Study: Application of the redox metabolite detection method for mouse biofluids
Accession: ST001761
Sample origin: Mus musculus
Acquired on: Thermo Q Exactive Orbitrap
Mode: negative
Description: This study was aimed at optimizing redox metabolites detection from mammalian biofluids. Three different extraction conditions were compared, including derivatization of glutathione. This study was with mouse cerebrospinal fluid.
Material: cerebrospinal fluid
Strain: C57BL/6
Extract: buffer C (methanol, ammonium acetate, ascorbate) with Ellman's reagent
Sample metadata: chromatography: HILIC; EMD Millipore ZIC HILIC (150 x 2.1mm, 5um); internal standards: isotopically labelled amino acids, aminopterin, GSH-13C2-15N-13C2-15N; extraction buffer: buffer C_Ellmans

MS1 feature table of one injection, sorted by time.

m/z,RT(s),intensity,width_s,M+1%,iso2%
337.983,167,4.4e5,13,14,-
170.010,167,2.9e5,15,-,-
561.975,167,1.3e5,14,23,16
714.935,167,1.2e5,27,35,-
150.991,169,9.9e5,9,-,-
261.939,169,8.3e5,15,10,-
95.981,169,1.9e5,70,-,-
165.994,169,1.2e5,33,-,-
143.109,170,6.9e5,9,-,-
126.013,170,4.7e5,10,-,-
384.966,170,3.7e5,12,16,-
178.986,170,3.1e5,14,-,-
179.002,170,2.9e5,9,-,-
165.999,170,1.9e5,66,-,-
199.962,170,1.3e5,18,-,-
128.010,170,1.3e5,16,-,-
284.959,170,1.2e5,42,-,-
115.041,172,2.5e5,24,-,-
310.006,173,1.5e5,13,-,-
154.964,173,3.9e5,8,-,-
122.008,173,3.5e5,42,15,-
165.043,173,3.3e5,54,-,-
83.015,173,2.1e5,12,-,-
147.021,175,1.6e6,16,-,-
397.951,175,1.5e6,19,19,12
164.990,175,1.5e6,36,-,-
138.021,175,1.3e6,6,-,-
468.958,175,8.5e5,33,19,-
442.937,175,3.1e5,18,18,19
244.948,178,1.3e5,12,-,-
196.987,179,1.5e5,162,-,-
366.975,181,1.6e6,12,-,-
107.992,181,4.9e5,16,-,-
126.970,181,4.2e5,9,-,-
129.021,181,2.4e5,9,-,-
175.027,181,1.8e5,100,-,-
368.970,181,1.5e5,9,18,-
267.236,181,1.2e5,9,-,-
105.021,181,1.1e5,112,-,-
149.999,182,1.9e6,51,3,6
147.022,182,1.7e6,9,-,-
164.991,182,1.6e6,15,8,-
138.021,182,1.4e6,9,8,-
161.991,182,9.9e5,31,12,5
122.004,182,6.0e5,27,14,-
136.996,182,5.3e5,22,-,-
122.993,182,2.8e5,9,-,-
100.987,182,2.4e5,40,-,-
130.933,182,2.4e5,13,-,-
114.938,182,1.3e5,16,-,-
96.978,182,1.2e5,22,-,-
290.984,184,2.3e6,18,-,-
152.991,184,2.1e6,9,-,-
154.965,184,1.6e6,9,-,-
121.031,184,6.8e5,16,-,-
150.988,184,5.8e5,6,-,-
148.992,184,4.2e5,6,-,-
148.990,184,2.9e5,13,-,-
124.996,184,2.8e5,10,-,-
97.001,184,1.7e5,40,-,-
222.994,184,1.2e5,6,-,-
222.973,184,1.1e5,6,-,-
91.024,185,8.0e5,4,-,-
288.002,185,1.2e5,19,-,-
291.987,187,3.1e5,17,-,-
199.985,187,1.2e5,37,-,-
197.989,188,2.3e6,34,-,-
138.022,188,1.3e6,10,-,-
224.980,188,5.7e5,51,-,-
378.995,188,5.2e5,19,22,-
124.996,188,4.4e5,4,-,-
480.899,188,2.0e5,16,-,-
183.987,188,1.9e5,16,-,-
133.996,188,1.9e5,54,-,-
185.114,188,1.3e5,147,-,-
129.021,190,6.9e5,12,-,-
115.078,190,4.5e5,54,-,-
179.004,193,1.3e6,6,-,-
222.982,193,1.2e6,6,12,-
397.008,193,9.5e5,21,-,-
149.003,193,7.8e5,7,-,-
148.990,193,6.3e5,7,-,-
179.996,193,6.0e5,6,-,-
392.994,193,5.1e5,16,-,-
222.978,193,4.4e5,6,-,-
179.991,193,3.9e5,58,-,-
381.959,193,3.3e5,4,-,-
222.997,193,3.0e5,3,-,-
410.947,193,3.0e5,13,-,-
178.001,193,3.0e5,19,-,-
193.019,193,2.7e5,7,-,-
155.990,193,2.4e5,4,-,-
410.996,193,2.2e5,3,-,-
135.032,193,2.2e5,43,-,-
93.036,193,1.8e5,39,-,-
274.978,193,1.7e5,7,-,-
381.951,193,1.7e5,9,-,-
410.940,193,1.5e5,8,-,-
194.011,193,1.4e5,4,-,-
447.011,193,1.3e5,7,-,-
